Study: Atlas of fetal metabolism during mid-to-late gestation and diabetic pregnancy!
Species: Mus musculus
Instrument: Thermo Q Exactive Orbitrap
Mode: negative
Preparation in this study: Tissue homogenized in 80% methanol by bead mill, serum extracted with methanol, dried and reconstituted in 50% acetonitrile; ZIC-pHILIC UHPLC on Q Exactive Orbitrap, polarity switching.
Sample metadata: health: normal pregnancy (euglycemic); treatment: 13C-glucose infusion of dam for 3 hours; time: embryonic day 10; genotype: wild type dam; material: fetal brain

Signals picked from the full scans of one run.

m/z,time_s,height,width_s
267.0358,726,1.7e4,20
531.1074,726,1.6e4,20
201.0326,726,1.6e4,20
100.9321,726,1.5e4,17
301.0645,726,1.5e4,23
447.0071,726,1.4e4,17
96.9934,726,1.4e4,46
457.0189,726,1.4e4,30
194.9766,726,1.3e4,50
417.1539,726,1.3e4,13
199.0688,726,1.2e4,17
240.1428,726,1.2e4,94
113.0343,726,1.2e4,357
201.0758,726,1.1e4,211
235.1205,726,1.0e4,27
194.8325,726,1.0e4,69
213.1851,726,9.5e3,34
105.0180,726,9.4e3,137
187.0601,726,9.4e3,65
251.0619,730,5.6e4,23
145.0777,730,5.3e4,17
285.0375,730,4.7e4,30
281.0214,730,3.6e4,30
269.0603,730,3.2e4,27
118.9255,730,3.0e4,60
334.1411,730,2.6e4,23
351.1822,730,2.5e4,20
305.0365,730,2.4e4,30
145.1048,730,2.0e4,13
453.1241,730,1.7e4,20
188.0919,730,1.7e4,77
252.0810,730,1.6e4,26
449.1064,730,1.5e4,17
237.1336,730,1.5e4,381
145.0729,730,1.5e4,13
379.0418,730,1.3e4,20
199.0967,730,1.3e4,374
164.0341,730,1.3e4,80
116.9132,730,1.2e4,46
143.0811,730,1.2e4,17
